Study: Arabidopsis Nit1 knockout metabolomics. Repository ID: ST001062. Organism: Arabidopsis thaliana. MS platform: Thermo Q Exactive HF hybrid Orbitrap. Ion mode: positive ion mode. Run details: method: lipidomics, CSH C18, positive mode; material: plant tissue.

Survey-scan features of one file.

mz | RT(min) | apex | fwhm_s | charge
141.001 | 7.72 | 4.7e6 | 71 | -
214.102 | 7.72 | 1.3e6 | 15 | -
214.071 | 7.72 | 4.4e5 | 6 | -
892.244 | 7.73 | 1.2e6 | 4 | 1
896.674 | 7.73 | 4.8e5 | 4 | 1
448.841 | 7.74 | 1.0e6 | 4 | 2
630.598 | 7.74 | 3.5e6 | 4 | 1
162.149 | 7.74 | 8.8e5 | 4 | -
882.028 | 7.74 | 7.9e5 | 4 | 2
425.802 | 7.74 | 6.5e5 | 4 | 2
162.153 | 7.74 | 5.6e5 | 4 | -
895.036 | 7.74 | 5.1e5 | 3 | 2
669.538 | 7.74 | 4.6e5 | 3 | 1
653.564 | 7.75 | 1.6e6 | 4 | 1
633.544 | 7.77 | 8.3e5 | 4 | 1
800.729 | 7.79 | 1.3e6 | 4 | 1
805.684 | 7.79 | 1.0e6 | 4 | 1
784.550 | 7.80 | 4.3e6 | 4 | 1
646.593 | 7.80 | 8.9e5 | 4 | 1
789.617 | 7.80 | 8.1e5 | 3 | 1
821.628 | 7.80 | 7.9e5 | 3 | 1
749.624 | 7.80 | 6.8e5 | 17 | -
722.646 | 7.80 | 6.4e5 | 3 | -
816.673 | 7.80 | 6.0e5 | 3 | 1
1164.841 | 7.80 | 5.7e5 | 4 | 1
1186.822 | 7.80 | 4.5e5 | 3 | 1
324.217 | 7.81 | 1.2e6 | 19 | 1
392.779 | 7.81 | 9.7e5 | 6 | 2
723.649 | 7.81 | 5.0e5 | 2 | 1
835.644 | 7.81 | 2.9e6 | 4 | 1
830.689 | 7.81 | 2.3e6 | 5 | 1
395.368 | 7.81 | 8.2e5 | 6 | 1
414.270 | 7.81 | 5.5e5 | 6 | -
226.952 | 7.81 | 5.0e5 | 8 | -
775.680 | 7.83 | 1.5e6 | 5 | 1
397.384 | 7.86 | 3.8e6 | 3 | 1
690.639 | 7.86 | 2.6e6 | 4 | 1
782.646 | 7.86 | 1.6e6 | 4 | 1
1002.775 | 7.86 | 1.1e6 | 3 | 1
770.725 | 7.86 | 9.0e5 | 5 | 1
191.071 | 7.86 | 8.2e5 | 11 | -
575.505 | 7.86 | 7.4e5 | 3 | 1
632.599 | 7.86 | 6.4e5 | 3 | 1
425.290 | 7.86 | 5.3e5 | 3 | -
787.601 | 7.86 | 5.1e5 | 4 | 1
813.623 | 7.87 | 1.3e6 | 3 | 1
551.556 | 7.88 | 5.3e5 | 3 | 1
765.618 | 7.88 | 4.5e5 | 3 | -
710.667 | 7.89 | 3.2e6 | 7 | 1
680.657 | 7.89 | 1.7e6 | 3 | 1
595.473 | 7.89 | 1.2e6 | 3 | 1
409.384 | 7.89 | 1.1e6 | 3 | 1
597.489 | 7.89 | 1.1e6 | 2 | 1
854.665 | 7.89 | 1.0e6 | 3 | 1
586.593 | 7.89 | 9.0e5 | 3 | 1
747.608 | 7.89 | 8.2e5 | 4 | 1
896.675 | 7.89 | 7.3e5 | 4 | 1
702.638 | 7.89 | 5.7e5 | 3 | 1
1032.842 | 7.89 | 5.0e5 | 3 | 1
212.238 | 7.89 | 4.4e5 | 4 | -
784.662 | 7.93 | 1.7e6 | 3 | 1
789.618 | 7.93 | 1.2e6 | 3 | 1
494.530 | 7.93 | 4.5e5 | 3 | -
957.272 | 7.94 | 3.9e6 | 3 | 1
226.561 | 7.94 | 2.8e6 | 3 | 1
933.273 | 7.94 | 2.6e6 | 3 | 1
226.811 | 7.94 | 2.5e6 | 3 | -
227.061 | 7.94 | 2.3e6 | 3 | 2
226.568 | 7.94 | 1.7e6 | 3 | -
226.818 | 7.94 | 1.6e6 | 3 | -
732.648 | 7.94 | 1.5e6 | 6 | 1
227.068 | 7.94 | 1.5e6 | 3 | 2
227.310 | 7.94 | 1.3e6 | 3 | -
908.153 | 7.94 | 1.1e6 | 4 | 1
891.238 | 7.94 | 1.0e6 | 4 | 1
976.337 | 7.94 | 9.3e5 | 2 | 1
227.318 | 7.94 | 8.2e5 | 3 | -
285.010 | 7.94 | 5.0e5 | 2 | -
907.125 | 7.94 | 5.0e5 | 3 | -
907.345 | 7.95 | 1.9e6 | 4 | 1
214.102 | 7.97 | 1.4e6 | 19 | -
650.624 | 7.97 | 4.2e5 | 2 | -
413.267 | 7.97 | 2.3e6 | 7 | -
747.682 | 7.97 | 5.6e5 | 3 | -
805.684 | 7.97 | 5.1e5 | 5 | 1
421.384 | 7.97 | 4.3e5 | 3 | -
414.270 | 8.00 | 5.8e5 | 7 | -
226.952 | 8.00 | 5.5e5 | 7 | -
1035.749 | 8.00 | 4.8e5 | 5 | -
842.665 | 8.00 | 7.0e5 | 4 | -
1037.796 | 8.00 | 4.2e5 | 15 | 1
636.573 | 8.02 | 1.3e6 | 4 | 1
922.734 | 8.03 | 3.4e6 | 3 | 1
900.751 | 8.03 | 2.8e6 | 4 | 1
623.682 | 8.03 | 1.6e6 | 4 | 1
209.081 | 8.03 | 1.3e6 | 5 | -
558.559 | 8.03 | 1.2e6 | 2 | 1
350.255 | 8.03 | 9.9e5 | 52 | -
878.521 | 8.03 | 9.3e5 | 3 | 2
191.071 | 8.03 | 9.0e5 | 7 | -
766.652 | 8.03 | 6.6e5 | 7 | -
789.617 | 8.03 | 6.0e5 | 3 | 1
867.649 | 8.03 | 5.9e5 | 4 | 1
626.552 | 8.03 | 4.9e5 | 2 | 1
609.525 | 8.03 | 4.7e5 | 3 | -
637.698 | 8.03 | 4.5e5 | 4 | 1
167.034 | 8.03 | 4.4e5 | 8 | -
765.691 | 8.03 | 4.3e5 | 4 | 1
784.662 | 8.05 | 1.6e6 | 4 | 1
862.694 | 8.05 | 1.8e6 | 3 | 1
819.627 | 8.06 | 3.2e6 | 5 | 1
663.534 | 8.06 | 1.8e6 | 4 | -
884.039 | 8.06 | 1.0e6 | 4 | 1
669.617 | 8.06 | 6.2e5 | 5 | -
705.518 | 8.06 | 5.4e5 | 6 | 1
308.208 | 8.06 | 4.9e5 | 51 | -
884.736 | 8.06 | 4.3e5 | 4 | -
625.578 | 8.08 | 3.0e6 | 4 | 1
670.637 | 8.08 | 1.0e6 | 5 | 1
883.037 | 8.08 | 9.4e5 | 3 | 2
160.648 | 8.08 | 7.1e5 | 4 | -
197.081 | 8.08 | 5.6e5 | 4 | -
160.652 | 8.08 | 4.6e5 | 4 | -
383.368 | 8.09 | 2.8e6 | 4 | 1
910.751 | 8.09 | 7.6e5 | 5 | 1
715.547 | 8.09 | 7.2e5 | 5 | 1
664.537 | 8.09 | 6.5e5 | 5 | -
151.889 | 8.09 | 4.3e5 | 4 | -
131.163 | 8.10 | 1.7e6 | 3 | -
823.643 | 8.10 | 1.5e6 | 7 | 1
423.399 | 8.10 | 7.2e5 | 3 | 1
830.689 | 8.10 | 3.1e6 | 3 | 1
844.704 | 8.10 | 8.7e5 | 3 | 1
395.368 | 8.10 | 8.0e5 | 4 | 1
760.661 | 8.10 | 6.2e5 | 4 | 1
694.636 | 8.11 | 1.1e6 | 4 | 1
836.647 | 8.11 | 6.3e5 | 5 | -
279.146 | 8.11 | 4.5e5 | 17 | -
214.080 | 8.12 | 1.5e6 | 49 | -
699.591 | 8.12 | 4.7e5 | 4 | -
214.074 | 8.13 | 7.5e5 | 25 | -
835.643 | 8.14 | 1.5e6 | 4 | -
749.625 | 8.14 | 1.0e6 | 5 | 1
849.659 | 8.14 | 5.1e5 | 5 | 1
765.618 | 8.14 | 5.0e5 | 5 | -
708.630 | 8.15 | 6.7e5 | 4 | -
413.267 | 8.17 | 1.9e6 | 6 | 1
216.923 | 8.17 | 4.4e5 | 7 | -
226.952 | 8.17 | 5.4e5 | 8 | -
951.727 | 8.19 | 5.6e5 | 4 | 1
722.630 | 8.21 | 4.6e5 | 3 | 1
967.265 | 8.21 | 1.0e6 | 4 | 1
710.646 | 8.21 | 6.1e5 | 5 | 1
279.153 | 8.23 | 7.5e5 | 4 | -
676.604 | 8.23 | 4.2e5 | 4 | 1
688.640 | 8.23 | 3.6e6 | 3 | 1
966.264 | 8.23 | 1.3e6 | 4 | -
846.294 | 8.23 | 1.0e6 | 3 | 1
410.387 | 8.23 | 5.3e5 | 5 | -
784.550 | 8.23 | 5.1e5 | 12 | 1
599.503 | 8.24 | 4.9e5 | 4 | -
597.489 | 8.25 | 2.2e6 | 3 | 1
595.472 | 8.25 | 4.5e5 | 4 | 1
646.615 | 8.26 | 9.9e5 | 4 | 1
132.138 | 8.26 | 5.4e5 | 23 | -
214.102 | 8.28 | 1.5e6 | 17 | -
401.290 | 8.28 | 2.6e6 | 4 | -
924.746 | 8.29 | 5.9e5 | 3 | -
878.662 | 8.29 | 5.6e5 | 4 | 1
208.172 | 8.29 | 4.6e5 | 4 | -
812.581 | 8.30 | 1.2e6 | 3 | 1
406.794 | 8.30 | 4.6e5 | 3 | -
695.614 | 8.30 | 2.5e6 | 4 | 1
425.378 | 8.30 | 1.9e6 | 3 | 1
663.608 | 8.30 | 1.2e6 | 3 | 1
268.219 | 8.30 | 1.2e6 | 3 | 2
768.724 | 8.30 | 5.8e5 | 3 | -
191.071 | 8.30 | 5.6e5 | 5 | -
769.728 | 8.30 | 4.8e5 | 2 | -
535.431 | 8.31 | 4.6e6 | 4 | -
553.441 | 8.31 | 1.8e6 | 4 | 1
407.368 | 8.31 | 1.7e6 | 6 | 1
391.336 | 8.31 | 1.1e6 | 4 | -
882.734 | 8.31 | 9.3e5 | 2 | 1
295.227 | 8.31 | 6.3e5 | 3 | -
134.359 | 8.31 | 6.3e5 | 3 | -
413.321 | 8.31 | 6.1e5 | 3 | -
479.393 | 8.31 | 5.5e5 | 7 | -
380.280 | 8.31 | 5.3e5 | 14 | -
444.375 | 8.31 | 4.6e5 | 3 | -
229.195 | 8.31 | 4.5e5 | 5 | -
532.441 | 8.31 | 4.3e5 | 12 | -
858.721 | 8.32 | 3.2e6 | 6 | 1
177.164 | 8.32 | 2.0e6 | 5 | 1
203.180 | 8.32 | 1.9e6 | 5 | 1
673.593 | 8.32 | 7.3e5 | 3 | 1
396.371 | 8.32 | 7.1e5 | 6 | -
367.336 | 8.32 | 5.3e5 | 5 | -
457.383 | 8.32 | 5.1e5 | 4 | -
717.615 | 8.32 | 1.2e6 | 5 | -
